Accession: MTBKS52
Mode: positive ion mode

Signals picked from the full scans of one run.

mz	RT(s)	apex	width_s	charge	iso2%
737.413	269	1.5e1	3	-	-
128.953	269	4.3e1	25	-	-
736.734	269	2.0e1	3	-	-
112.017	269	1.7e1	5	-	-
801.233	270	3.8e1	3	-	-
771.220	270	3.7e1	3	-	-
339.079	270	1.0e1	5	-	-
653.139	271	3.5e1	2	-	-
110.020	271	1.0e1	4	-	-
626.175	272	3.8e1	3	-	-
682.155	272	2.1e1	3	-	-
112.013	273	2.4e1	6	-	-
115.968	273	1.3e1	6	-	-
758.192	275	4.5e1	5	1	-
625.184	275	4.5e1	5	-	-
577.159	276	2.0e1	5	-	-
111.983	277	1.8e1	3	-	-
110.015	277	1.4e1	7	-	-
669.181	279	4.4e1	4	-	-
359.133	279	2.0e1	3	-	-
596.165	279	2.0e1	4	-	-
358.138	279	6.2e1	3	-	-
137.058	279	2.1e1	4	-	-
114.974	279	1.5e1	8	-	-
594.141	280	3.3e1	3	-	-
115.967	280	1.7e1	9	-	-
595.164	280	4.5e1	8	-	-
789.197	280	1.8e1	4	-	-
111.521	281	7.1e0	3	-	-
360.163	282	2.4e1	6	-	-
102.092	283	2.1e1	13	-	-
100.510	283	8.8e0	6	-	-
111.020	284	4.2e1	23	-	-
448.099	284	1.5e1	3	-	-
112.016	284	1.5e1	3	-	-
655.191	285	3.2e1	3	-	-
110.018	285	1.6e1	6	-	-
111.982	286	2.0e1	15	-	-
158.008	287	1.6e1	7	-	-
110.021	288	1.1e1	5	-	-
112.017	289	1.7e1	5	-	-
112.955	289	1.4e1	4	-	-
100.506	290	1.0e1	4	-	-
171.992	290	7.1e0	4	-	-
855.147	291	6.2e1	3	-	-
678.088	291	3.4e1	4	-	-
823.196	291	2.8e1	5	-	-
803.751	291	2.7e1	3	-	-
803.640	291	2.6e1	5	-	-
812.668	291	2.4e1	3	-	-
857.132	291	2.0e1	4	-	-
833.217	291	1.3e1	5	-	-
177.056	292	5.3e1	3	-	-
795.125	292	5.0e1	3	-	-
1596.354	292	2.3e1	4	-	-
793.193	292	4.2e1	5	-	-
809.630	292	1.3e1	3	-	-
827.129	293	3.2e1	3	-	-
1541.456	293	2.9e1	2	-	-
649.091	293	2.9e1	5	-	-
413.068	293	3.2e1	4	-	-
797.669	293	2.9e1	4	-	-
785.181	293	1.8e1	4	-	-
819.199	293	8.1e0	4	-	-
465.230	293	7.1e0	5	-	-
110.017	294	8.1e0	6	-	-
115.962	294	7.1e0	7	-	-
385.129	294	6.2e1	2	-	-
509.127	295	4.1e1	4	-	-
463.120	295	1.9e1	3	-	-
155.002	295	1.5e1	4	-	-
117.957	295	8.1e0	6	-	-
112.015	295	1.6e1	2	-	-
156.969	296	1.2e1	10	-	-
139.024	296	1.0e1	5	-	-
112.017	296	1.9e1	9	-	-
169.975	296	1.1e1	4	-	-
130.966	297	5.1e1	9	-	-
110.021	297	9.1e0	4	-	-
331.166	297	7.2e0	3	-	-
182.191	298	5.7e1	4	-	-
579.163	298	2.9e1	4	-	-
355.117	298	2.7e1	6	-	-
159.964	298	1.3e1	6	-	-
186.958	298	4.1e1	27	-	-
114.973	298	1.0e1	3	-	-
743.241	298	8.1e0	4	-	-
128.953	299	5.3e1	11	-	-
115.966	299	1.8e1	11	-	-
336.200	299	1.3e1	2	-	-
177.053	299	7.1e0	5	-	-
117.935	300	8.9e0	3	-	-
111.983	301	2.0e1	5	-	-
569.321	301	2.5e1	4	-	-
209.153	302	2.4e1	3	-	-
638.196	302	1.4e1	3	-	-
655.186	303	3.6e1	4	-	-
143.965	303	9.1e0	6	-	-
159.967	304	1.0e1	3	-	-
139.988	304	1.0e1	4	-	-
130.008	304	8.1e0	12	-	-
145.931	305	1.2e1	5	-	-
141.960	306	5.4e1	54	-	-
143.041	307	1.0e1	4	-	-
130.969	308	6.0e1	9	-	-
552.262	308	3.0e1	4	-	-
787.216	308	4.4e1	3	-	-
802.240	309	3.0e1	4	-	-
102.090	309	1.4e1	8	-	-
128.953	310	5.7e1	14	-	-
102.094	310	2.4e1	12	-	-
111.986	310	2.4e1	6	-	-
100.509	310	1.5e1	18	-	-
112.962	311	1.2e1	14	-	-
158.003	311	2.2e1	24	-	-
186.958	312	4.0e1	16	-	-
799.171	312	1.4e1	4	-	-
503.190	312	3.6e1	4	-	-
433.114	312	2.8e1	3	-	-
111.981	313	1.9e1	9	-	-
772.229	313	1.4e1	3	-	-
141.964	314	4.5e1	4	-	-
139.992	314	9.1e0	7	-	-
105.035	314	1.7e1	3	-	-
354.098	315	4.7e1	3	-	-
145.929	315	1.3e1	8	-	-
113.967	315	5.6e1	6	-	-
592.052	318	5.8e1	4	-	-
757.202	318	3.1e1	4	-	-
1530.301	318	2.4e1	3	-	-
401.163	318	1.4e1	3	-	-
877.151	318	8.2e0	4	-	-
636.048	318	1.9e1	3	-	-
509.129	318	1.3e1	3	-	-
508.113	318	1.0e1	5	-	-
772.230	318	9.1e0	3	-	-
999.235	318	9.1e0	2	-	-
171.999	319	1.2e1	5	-	-
112.960	319	9.9e0	6	-	-
829.183	319	3.8e1	6	1	-
130.967	320	5.4e1	10	-	-
171.993	321	1.1e1	12	-	-
149.131	321	1.2e1	3	-	-
201.014	321	1.1e1	4	-	-
128.954	322	6.4e1	31	-	-
111.519	322	9.1e0	12	-	-
114.971	323	1.3e1	10	-	-
143.959	323	7.6e0	7	-	-
520.231	323	1.9e1	5	-	-
117.936	323	9.9e0	8	-	-
145.937	324	1.4e1	15	-	-
115.966	324	2.3e1	19	-	-
112.955	324	1.7e1	5	-	-
186.960	325	3.7e1	11	-	-
110.018	325	2.0e1	17	-	-
130.009	325	8.1e0	9	-	-
111.984	326	2.6e1	5	-	-
169.973	326	1.6e1	3	-	-
100.506	326	9.1e0	5	-	-
159.964	326	1.5e1	6	-	-
149.024	326	1.1e1	5	-	-
465.237	327	7.7e0	3	-	-
659.193	328	3.0e1	3	-	-
154.996	328	1.4e1	3	-	-
175.141	329	1.1e1	4	-	-
236.939	330	9.1e0	3	-	-
331.082	331	3.9e1	2	-	-
100.508	331	1.2e1	14	-	-
491.113	332	1.8e1	3	-	-
760.202	332	1.6e1	3	-	-
171.990	332	9.1e0	4	-	-
714.214	332	1.2e1	3	-	-
102.088	333	1.3e1	4	-	-
801.228	334	4.1e1	3	-	-
556.158	335	8.1e0	3	-	-
111.984	335	2.3e1	10	-	-
158.005	335	2.2e1	4	-	-
102.016	336	7.8e0	6	-	-
137.982	337	1.0e1	5	-	-
112.954	337	9.1e0	6	-	-
130.010	338	1.0e1	4	-	-
112.017	339	3.2e1	9	-	-
102.093	340	1.6e1	12	-	-
115.967	340	1.8e1	10	-	-
184.999	341	7.1e0	4	-	-
143.962	341	1.2e1	7	-	-
567.179	342	5.2e1	2	-	-
186.957	343	4.4e1	12	-	-
112.014	343	2.4e1	10	-	-
711.181	343	1.0e1	4	-	-
111.520	343	9.3e0	8	-	-
110.017	344	2.0e1	8	-	-
182.984	344	1.3e1	4	-	-
145.932	345	1.7e1	3	-	-
159.968	345	1.3e1	4	-	-
771.216	346	3.5e1	4	1	-
285.177	346	1.0e1	3	-	-
117.932	346	8.1e0	7	-	-
112.017	346	1.9e1	5	-	-
112.957	347	1.8e1	6	-	-
100.508	347	1.7e1	6	-	-
493.137	347	1.4e1	3	-	-
412.048	347	5.4e1	5	-	-
331.082	347	2.7e1	4	-	-
149.953	347	1.0e1	4	-	-
580.143	348	1.6e1	2	-	-
271.195	349	2.2e1	3	-	-
184.986	349	7.1e0	5	-	-
111.986	349	2.0e1	7	-	-
186.957	350	3.2e1	6	-	-
117.963	350	9.1e0	9	-	-
171.993	350	1.2e1	5	-	-
177.059	350	1.0e1	4	-	-
154.995	351	2.2e1	3	-	-
102.014	352	1.0e1	8	-	-
111.984	353	2.0e1	4	-	-
114.970	353	2.0e1	4	-	-
139.037	354	2.9e1	3	-	-
121.032	354	2.2e1	5	-	-
237.957	354	4.4e1	2	-	-
112.017	354	2.8e1	4	-	-
156.965	354	1.1e1	6	-	-
141.960	356	6.3e1	58	-	-
1123.125	356	1.3e1	5	-	-
117.934	356	1.0e1	3	-	-
186.960	356	4.1e1	9	-	-
114.965	356	1.7e1	7	-	-
100.509	356	1.3e1	5	-	-
130.967	358	5.8e1	23	-	-
154.993	358	1.6e1	3	-	-
1023.254	358	1.1e1	4	-	-
128.954	358	5.5e1	15	-	-
102.089	358	1.1e1	6	-	-
745.201	359	1.1e1	2	-	-
201.005	359	1.0e1	7	-	-
159.968	360	1.2e1	3	-	-
111.986	360	2.1e1	3	-	-
171.992	360	1.1e1	3	-	-
102.092	363	1.3e1	3	-	-
775.225	363	2.1e1	4	-	-
112.955	363	1.6e1	3	-	-
169.980	364	2.0e1	5	-	-
184.983	365	7.2e0	3	-	-
659.207	365	2.6e1	6	-	-
186.955	367	3.8e1	8	-	-
145.942	367	1.2e1	4	-	-
159.968	367	1.2e1	4	-	-
139.992	369	1.2e1	3	-	-
111.983	371	2.3e1	5	-	-
102.092	371	1.8e1	17	-	-
112.516	371	8.1e0	3	-	-
154.994	372	2.6e1	5	-	-
158.004	372	1.6e1	5	-	-
102.012	372	7.1e0	9	-	-
342.318	373	2.0e1	5	-	-
100.508	374	1.8e1	19	-	-
154.991	375	2.0e1	2	-	-
169.980	376	1.8e1	7	-	-
114.967	376	1.2e1	4	-	-
111.987	377	2.4e1	7	-	-
112.957	377	1.1e1	5	-	-
102.017	377	1.1e1	6	-	-
128.952	378	5.7e1	28	-	-
689.204	378	3.8e1	4	-	-
158.002	378	1.8e1	5	-	-
159.967	379	1.2e1	3	-	-
161.133	380	2.5e1	4	-	-
209.155	380	1.3e1	4	-	-
1461.626	381	8.1e0	2	-	-
481.315	381	2.7e1	2	-	-
669.181	381	2.1e1	5	-	-
114.968	381	1.3e1	4	-	-
117.935	381	1.3e1	6	-	-
112.952	381	1.1e1	5	-	-
171.996	384	1.3e1	6	-	-
879.162	384	8.1e0	4	-	-
547.288	384	2.6e1	6	-	-
811.279	384	8.1e0	3	-	-
797.275	385	5.6e1	5	-	-
763.697	385	9.1e0	3	-	-
764.216	385	2.9e1	3	-	-
779.246	385	2.2e1	4	-	-
255.214	385	1.5e1	3	-	-
112.968	385	1.2e1	4	-	-
156.973	385	1.0e1	4	-	-
115.968	387	2.1e1	23	-	-
166.090	388	1.1e1	4	-	-
111.521	388	1.1e1	6	-	-
111.985	388	1.9e1	6	-	-
171.996	389	1.6e1	4	-	-
141.959	390	5.6e1	15	-	-
112.017	390	3.6e1	40	-	-
405.109	390	8.1e0	3	-	-
186.959	390	4.1e1	22	-	-
128.950	391	5.1e1	3	-	-
110.019	392	2.5e1	14	-	-
111.981	392	2.2e1	3	-	-
158.000	392	1.7e1	7	-	-
112.960	393	2.0e1	8	-	-
140.998	393	8.1e0	3	-	-
315.226	395	1.2e1	3	-	-
102.091	396	1.7e1	7	-	-
154.991	397	2.1e1	5	-	-
139.991	397	8.5e0	7	-	-
764.409	397	8.1e0	4	-	-
800.305	399	9.1e0	3	-	-
128.953	400	6.0e1	12	-	-
201.005	400	9.1e0	4	-	-
140.992	400	7.7e0	6	-	-
158.000	402	2.1e1	14	-	-
117.933	402	1.3e1	6	-	-
115.967	403	1.7e1	3	-	-
100.508	403	1.8e1	23	-	-
112.956	403	1.7e1	6	-	-
111.981	405	2.3e1	5	-	-
102.094	405	1.8e1	7	-	-
145.928	406	1.3e1	4	-	-
110.018	406	2.7e1	28	-	-
159.967	406	1.4e1	5	-	-
182.978	407	1.9e1	5	-	-
115.964	408	1.8e1	5	-	-
143.959	408	1.3e1	5	-	-
137.987	408	8.1e0	4	-	-
169.982	409	1.6e1	6	-	-
130.966	410	6.1e1	4	-	-
171.994	411	1.8e1	5	-	-
112.516	413	1.1e1	6	-	-
139.985	416	2.0e1	9	-	-
145.928	416	1.8e1	5	-	-
142.962	416	9.2e0	6	-	-
100.009	416	8.1e0	5	-	-
112.017	416	3.3e1	20	-	-
143.958	417	1.6e1	5	-	-
186.956	418	3.7e1	5	-	-
102.092	418	1.7e1	10	-	-
112.516	418	1.2e1	3	-	-
102.018	420	9.1e0	4	-	-
117.962	421	7.6e0	3	-	-
141.962	421	5.8e1	3	-	-
599.305	421	2.3e1	5	-	-
145.935	421	2.1e1	4	-	-
112.958	421	1.8e1	7	-	-
171.993	421	1.2e1	5	-	-
303.884	421	8.1e0	4	-	-
111.986	422	3.5e1	9	-	-
497.145	422	1.4e1	4	-	-
126.956	422	8.1e0	7	-	-
145.930	424	1.9e1	5	-	-
176.967	424	7.1e0	4	-	-
241.886	424	1.0e1	9	-	-
100.508	425	1.9e1	14	-	-
102.094	425	1.6e1	4	-	-
112.962	425	1.2e1	5	-	-
184.994	425	1.0e1	4	-	-
186.959	426	4.2e1	6	-	-
115.961	426	1.6e1	6	-	-
111.519	426	1.1e1	8	-	-
169.974	427	1.4e1	4	-	-
365.142	428	2.5e1	3	-	-
159.963	428	1.4e1	2	-	-
528.164	429	2.4e1	4	-	-
113.017	429	7.3e0	7	-	-
384.150	429	1.5e1	5	-	-
107.087	429	8.1e0	5	-	-
115.964	430	2.5e1	11	-	-
383.156	431	5.7e1	8	-	-
307.087	431	3.2e1	5	-	-
311.222	431	1.7e1	3	-	-
387.152	431	1.7e1	8	-	-
130.009	431	8.1e0	6	-	-
266.060	431	5.4e1	7	-	-
149.133	431	4.1e1	7	-	-
385.155	431	3.5e1	7	-	-
360.278	431	3.3e1	2	-	-
257.193	431	2.4e1	5	-	-
133.103	431	1.3e1	4	-	-
167.142	431	9.4e0	4	-	-
267.067	432	3.0e1	4	-	-
158.008	432	1.7e1	3	-	-
557.164	432	1.1e1	6	-	-
661.284	432	1.0e1	3	-	-
382.148	432	8.1e0	6	-	-
100.511	432	1.7e1	7	-	-
114.976	432	1.1e1	4	-	-
143.960	433	1.6e1	4	-	-
117.943	433	1.3e1	5	-	-
241.889	433	1.3e1	5	-	-
158.001	434	1.5e1	3	-	-
171.989	434	9.1e0	4	-	-
297.220	435	1.1e1	5	-	-
186.957	435	4.9e1	7	-	-
139.987	435	1.7e1	5	-	-
140.997	435	8.1e0	4	-	-
142.962	436	8.2e0	9	-	-
675.247	436	8.1e0	3	-	-
112.016	436	3.8e1	17	-	-
110.018	437	2.7e1	4	-	-
258.883	437	1.0e1	6	-	-
139.989	439	1.7e1	3	-	-
113.016	439	8.1e0	5	-	-
